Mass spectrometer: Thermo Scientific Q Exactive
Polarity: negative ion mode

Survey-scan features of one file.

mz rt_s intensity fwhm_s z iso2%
123.989 925 4.6e4 52 - -
95.010 927 9.4e4 9 - -
156.998 928 9.1e4 3 - -
94.951 932 9.4e4 8 - -
140.963 932 9.0e4 12 - -
156.998 932 9.3e4 8 - -
121.014 934 5.7e4 9 - -
141.070 935 9.2e4 13 - -
101.981 936 8.1e4 46 - -
94.951 938 8.4e4 14 - -
130.040 938 4.3e4 16 - -
112.052 939 2.1e5 104 - -
188.939 939 9.6e4 110 - -
140.964 939 9.6e4 18 - -
162.960 939 1.9e5 110 - -
114.936 939 7.1e4 229 - -
204.971 940 2.1e5 112 - -
270.943 941 8.5e4 90 - -
116.035 941 5.5e4 9 - -
145.971 941 5.2e4 46 - -
228.932 942 1.1e5 106 - -
141.070 942 9.7e4 6 - -
95.010 942 8.1e4 6 - -
286.974 942 5.5e4 105 - -
246.981 943 1.2e5 112 - -
143.991 945 1.6e5 48 - -
223.020 945 1.3e5 165 - -
116.035 947 5.5e4 4 - -
141.071 949 9.3e4 26 - -
77.015 951 1.6e5 75 - -
313.931 952 1.2e5 59 - -
130.135 953 4.8e4 24 - -
282.958 956 8.5e4 22 - -
237.950 956 7.6e4 15 - -
278.932 956 4.7e4 22 - -
247.990 956 4.1e4 19 - -
260.976 957 9.7e4 39 - -
200.955 957 5.5e4 31 - -
161.914 957 7.6e4 18 - -
115.921 958 7.1e4 22 - -
121.014 958 4.8e4 6 - -
116.035 960 6.1e4 17 - -
256.950 961 3.9e4 56 - -
133.014 962 1.1e5 62 - -
98.972 962 9.0e4 35 - -
96.976 963 1.1e5 136 - -
94.951 963 7.5e4 13 - -
140.964 963 7.0e4 13 - -
121.014 963 4.6e4 4 - -
181.947 963 7.4e4 57 - -
298.932 964 6.7e4 51 - -
260.892 964 4.9e4 29 - -
222.135 965 4.0e5 20 - -
88.988 965 6.8e4 54 - -
191.020 965 4.4e5 51 - -
121.014 966 4.5e4 7 - -
96.939 967 2.1e5 9 - -
238.910 967 5.0e4 42 - -
111.009 967 6.1e4 54 - -
94.951 968 8.1e4 7 - -
78.936 968 7.0e4 7 - -
78.982 968 4.4e4 14 - -
96.939 968 2.0e5 4 - -
97.000 970 2.3e5 7 - -
95.010 971 7.9e4 6 - -
78.981 971 7.8e4 5 - -
140.964 974 6.2e4 6 - -
96.939 975 2.6e5 8 - -
156.999 975 9.4e4 34 - -
78.937 975 8.5e4 6 - -
94.951 975 8.5e4 6 - -
154.940 975 3.9e4 13 - -
396.854 976 5.2e4 44 - -
216.928 976 4.2e5 46 - -
94.951 977 7.7e4 11 - -
336.888 978 1.1e5 44 - -
196.903 978 4.1e4 7 - -
314.906 979 1.6e5 41 - -
159.965 979 1.4e5 46 - -
356.862 979 8.1e4 43 - -
98.974 979 1.6e5 57 - -
412.882 979 6.0e4 29 - -
97.000 980 2.5e5 14 - -
454.839 980 4.8e4 34 - -
254.959 980 4.7e4 46 - -
272.924 980 4.2e4 36 - -
94.951 981 9.0e4 4 - -
140.963 981 5.9e4 4 - -
158.925 981 5.3e4 39 - -
434.864 981 4.8e4 29 - -
130.040 981 4.3e4 3 - -
99.009 982 4.7e4 77 - -
278.950 983 4.3e4 40 - -
122.025 983 4.1e4 10 - -
276.895 984 1.0e5 46 - -
176.936 984 3.4e5 41 - -
314.880 984 2.3e5 35 - -
198.918 984 1.1e5 46 - -
95.010 984 8.5e4 5 - -
334.880 984 8.4e4 33 - -
78.937 984 7.7e4 7 - -
194.937 984 6.0e4 35 - -
294.906 984 4.5e4 47 - -
197.895 985 1.3e5 37 - -
156.998 985 1.1e5 10 - -
292.924 985 1.0e5 38 - -
141.070 985 5.8e4 10 - -
130.135 985 4.3e4 10 - -
236.903 985 1.9e5 38 - -
178.884 985 1.2e5 36 - -
78.981 985 8.7e4 10 - -
194.901 985 6.5e4 36 - -
80.963 987 4.5e4 61 - -
130.040 988 4.2e4 42 - -
97.000 989 2.4e5 6 - -
174.937 989 7.0e4 36 - -
95.010 990 9.7e4 9 - -
155.063 990 4.1e4 10 - -
98.956 991 5.2e4 40 - -
270.925 991 5.1e4 35 - -
312.891 991 1.2e5 38 - -
122.025 991 3.9e4 7 - -
94.951 992 1.0e5 9 - -
78.936 992 8.3e4 9 - -
140.963 992 5.8e4 15 - -
86.000 993 2.2e5 110 - -
96.985 993 5.7e4 13 - -
275.872 993 5.2e4 34 - -
91.030 993 4.0e4 4 - -
97.000 994 2.3e5 5 - -
78.981 994 7.7e4 8 - -
235.913 994 4.2e4 32 - -
130.135 994 4.0e4 7 - -
95.010 995 1.1e5 8 - -
141.070 995 5.8e4 8 - -
155.063 995 4.4e4 7 - -
198.983 996 7.2e4 45 - -
97.000 996 1.9e5 3 - -
352.850 996 9.5e4 33 - -
196.904 996 5.3e4 27 - -
274.872 997 3.4e5 33 - -
348.912 997 8.1e4 37 - -
114.020 997 5.9e4 232 - -
167.983 997 5.3e4 197 - -
270.889 997 4.1e4 32 - -
234.914 998 3.8e5 39 - -
94.951 998 1.1e5 4 - -
350.861 998 1.1e5 30 - -
78.936 998 7.8e4 5 - -
140.963 998 6.0e4 5 - -
358.887 998 5.1e4 39 - -
154.940 998 4.6e4 5 - -
278.921 998 4.0e4 44 - -
156.936 998 4.3e4 41 - -
122.025 999 4.4e4 9 - -
274.880 1000 5.4e4 27 - -
252.924 1001 3.8e5 42 - -
192.911 1001 1.5e5 36 - -
95.976 1001 8.4e4 42 - -
175.946 1001 6.2e4 44 - -
200.943 1001 5.3e4 44 - -
176.944 1001 4.7e4 40 - -
253.924 1001 4.7e4 33 - -
97.000 1001 2.2e5 4 - -
95.010 1001 1.1e5 5 - -
78.981 1001 7.2e4 5 - -
155.064 1001 4.6e4 5 - -
330.902 1002 1.3e5 38 - -
314.930 1002 4.7e4 38 - -
96.939 1003 2.1e5 5 - -
273.883 1003 1.5e5 33 - -
195.906 1004 4.4e5 35 1 -
94.951 1004 1.1e5 6 - -
196.902 1004 7.5e4 27 - -
78.936 1004 7.2e4 10 - -
95.010 1005 1.2e5 11 - -
78.981 1005 6.7e4 12 - -
96.939 1008 2.1e5 7 - -
313.931 1008 6.5e4 4 - -
154.940 1008 5.1e4 25 - -
122.025 1008 4.3e4 10 - -
278.001 1008 6.0e4 9 - -
156.928 1009 1.2e5 5 - -
156.998 1010 1.3e5 25 - -
146.966 1010 3.3e5 5 - -
121.014 1010 6.5e4 54 - -
95.980 1011 3.6e5 206 - -
192.957 1011 1.9e5 4 - -
148.973 1011 3.8e4 54 - -
96.939 1012 2.0e5 4 - -
161.944 1013 6.2e4 11 - -
365.051 1013 4.8e4 23 - -
96.977 1014 2.5e5 189 - -
96.939 1014 1.7e5 4 - -
94.951 1014 1.0e5 4 - -
157.052 1014 5.9e4 7 - -
78.937 1014 5.4e4 7 - -
154.941 1014 4.5e4 7 - -
271.999 1015 8.3e4 31 - -
137.036 1015 6.5e4 104 - -
117.955 1015 4.8e4 9 - -
156.928 1016 4.2e5 5 - -
162.940 1016 2.8e5 12 - -
330.880 1016 1.3e5 11 - -
254.891 1016 4.6e4 8 - -
160.949 1016 3.5e5 11 - -
116.960 1016 2.6e5 11 - -
270.003 1016 2.1e5 31 - -
232.902 1016 1.6e5 16 - -
292.924 1016 1.5e5 10 - -
238.859 1016 1.0e5 8 - -
334.838 1016 7.8e4 7 - -
116.035 1016 6.2e4 12 - -
292.828 1016 4.6e4 5 - -
336.818 1016 3.8e4 7 - -
130.060 1017 2.2e5 325 - -
252.892 1017 2.1e5 8 - -
97.000 1017 1.9e5 12 - -
95.010 1017 1.2e5 13 - -
196.926 1017 1.1e5 11 - -
196.945 1017 9.5e4 12 - -
96.985 1017 7.8e4 22 - -
216.994 1017 7.8e4 9 - -
139.976 1017 6.4e4 11 - -
150.947 1017 4.7e4 8 - -
95.986 1018 6.8e4 11 - -
78.981 1018 6.3e4 12 - -
134.925 1018 5.4e4 11 - -
130.135 1018 4.1e4 13 - -
180.038 1018 4.1e4 195 - -
141.070 1018 3.2e5 4 - -
230.913 1018 1.2e5 8 - -
296.882 1018 1.0e5 8 - -
145.098 1018 6.2e4 60 - -
157.986 1018 4.9e4 9 - -
290.935 1019 9.1e4 8 - -
270.935 1019 6.8e4 10 - -
412.883 1019 4.5e4 7 - -
139.994 1019 4.3e4 8 - -
294.903 1019 3.0e5 14 - -
212.957 1019 2.2e5 9 - -
116.978 1019 9.4e4 11 - -
296.901 1019 5.5e4 8 - -
316.904 1019 4.2e4 5 - -
197.049 1019 3.9e4 22 - -
142.975 1020 3.3e5 13 - -
318.864 1020 2.6e5 6 - -
156.001 1020 2.4e5 82 - -
216.928 1020 2.1e5 8 - -
194.908 1020 1.8e5 6 - -
256.947 1020 1.7e5 9 - -
151.061 1020 1.4e5 117 - -
276.854 1020 1.1e5 7 - -
222.885 1020 1.0e5 5 - -
160.968 1020 9.5e4 12 - -
107.036 1020 7.0e4 18 - -
91.030 1020 6.0e4 16 - -
122.025 1020 5.7e4 8 - -
320.844 1020 5.2e4 5 - -
132.946 1020 5.1e4 12 - -
256.864 1020 5.0e4 4 - -
132.057 1020 4.8e4 17 - -
336.894 1020 4.0e4 5 - -
123.056 1020 4.0e4 24 - -
145.052 1020 3.8e4 11 - -
119.035 1020 2.8e5 276 - -
280.908 1020 1.6e5 6 - -
109.041 1020 1.3e5 33 - -
238.917 1020 1.2e5 6 - -
342.825 1020 8.5e4 5 - -
256.966 1020 7.7e4 10 - -
378.885 1020 6.8e4 8 - -
143.970 1020 5.7e4 11 - -
320.862 1020 5.6e4 5 - -
272.895 1020 5.3e4 6 - -
92.025 1020 4.9e4 5 - -
134.036 1020 3.8e4 23 - -
276.950 1021 3.5e5 7 - -
260.880 1021 2.7e5 6 - -
314.906 1021 2.4e5 8 - -
358.857 1021 8.1e4 4 - -
282.888 1021 4.9e4 7 - -
266.914 1021 4.1e4 5 - -
198.963 1022 7.7e4 6 - -
338.867 1022 6.2e4 5 - -
238.901 1022 4.2e4 2 - -
159.009 1022 3.9e4 7 - -
294.960 1022 4.4e5 7 - -
73.029 1022 3.9e5 278 - -
240.973 1022 2.5e5 10 - -
326.852 1022 1.8e5 5 - -
334.896 1022 1.8e5 10 - -
180.952 1022 1.5e5 7 - -
264.934 1022 1.4e5 8 - -
274.961 1022 1.4e5 7 - -
396.908 1022 1.3e5 6 - -
362.912 1022 1.0e5 6 - -
320.920 1022 9.9e4 5 - -
386.873 1022 9.0e4 3 - -
121.031 1022 8.9e4 13 - -
336.888 1022 7.8e4 5 - -
206.911 1022 6.5e4 4 - -
304.870 1022 6.3e4 7 - -
254.932 1022 5.9e4 3 - -
312.917 1022 5.3e4 4 - -
364.891 1022 4.9e4 2 - -
402.846 1022 4.6e4 4 - -
159.053 1022 4.1e4 9 - -
156.927 1023 4.4e5 6 - -
336.971 1023 3.9e5 9 - -
384.893 1023 2.8e5 7 - -
144.975 1023 2.8e5 5 - -
214.939 1023 1.8e5 7 - -
288.896 1023 9.8e4 5 - -
177.983 1023 8.1e4 9 - -
468.876 1023 8.0e4 5 - -
366.844 1023 6.5e4 5 - -
374.927 1023 4.2e4 6 - -
394.860 1023 4.2e4 6 - -
310.878 1023 2.9e5 6 - -
134.973 1023 2.2e5 10 - -
342.883 1023 2.0e5 5 - -
400.868 1023 1.4e5 5 - -
256.921 1023 1.2e5 7 - -
304.889 1023 1.2e5 5 - -
296.943 1023 1.2e5 7 - -
424.886 1023 1.1e5 5 - -
408.855 1023 1.1e5 6 - -
358.953 1023 9.5e4 10 - -
288.915 1023 8.7e4 5 - -
378.962 1023 8.4e4 5 - -
248.939 1023 6.0e4 5 - -
240.890 1023 5.6e4 6 - -
165.050 1023 5.4e4 44 - -
136.962 1023 4.5e4 7 - -
442.935 1024 4.5e5 8 - -
157.054 1024 4.2e5 5 - -
400.925 1024 3.7e5 6 - -
346.937 1024 1.8e5 7 - -
198.965 1024 1.3e5 9 - -
350.870 1024 1.2e5 6 - -
206.950 1024 1.1e5 7 - -
506.889 1024 7.8e4 5 - -
322.893 1024 7.3e4 6 - -
178.963 1024 6.9e4 5 - -
296.958 1024 6.6e4 6 - -
498.845 1024 6.2e4 8 - -
174.955 1024 5.5e4 12 - -
460.889 1024 5.4e4 3 - -
348.917 1024 4.9e4 4 - -
240.992 1024 2.8e5 11 - -
408.912 1024 2.6e5 7 - -
466.896 1024 2.4e5 7 - -
320.914 1024 1.3e5 7 - -
338.969 1024 8.2e4 3 - -
260.937 1024 7.7e4 6 - -
356.964 1024 6.5e4 7 - -
240.998 1024 5.1e4 6 - -
402.923 1024 4.2e4 4 - -
326.909 1025 4.3e5 7 - -
188.939 1025 4.2e5 9 - -
458.966 1025 3.1e5 8 - -
482.927 1025 2.2e5 7 - -
158.939 1025 1.4e5 4 - -
164.978 1025 1.1e5 7 - -
444.914 1025 7.2e4 6 - -
272.922 1025 6.9e4 6 - -
300.930 1025 5.5e4 4 - -
116.043 1025 5.1e4 92 - -
98.975 1026 2.7e5 3 - -
180.931 1026 2.2e5 5 - -
392.881 1026 2.0e5 7 - -
240.947 1026 2.0e5 13 - -
194.906 1026 1.5e5 4 - -
452.902 1026 1.4e5 6 - -
99.047 1026 9.3e4 242 - -
432.873 1026 9.1e4 5 - -
534.905 1026 7.8e4 5 - -
403.996 1026 7.5e4 6 - -
182.988 1026 7.4e4 10 - -
82.003 1026 7.2e4 4 - -
204.877 1026 6.5e4 7 - -
588.892 1026 4.8e4 6 - -
222.912 1026 3.1e5 3 - -
268.924 1026 2.1e5 6 - -
280.985 1026 1.7e5 10 - -
500.977 1026 1.6e5 8 - -
306.919 1026 1.3e5 9 - -
540.969 1026 1.3e5 3 - -
416.899 1026 1.1e5 9 - -
482.870 1026 1.0e5 7 - -
370.899 1026 1.0e5 7 - -
248.960 1026 9.6e4 7 - -
427.957 1026 8.5e4 3 - -
345.953 1026 8.1e4 3 - -
254.961 1026 7.3e4 9 - -
361.985 1026 5.7e4 5 - -
99.038 1027 2.6e5 8 - -
181.087 1027 2.5e5 6 - -
462.938 1027 2.1e5 10 - -
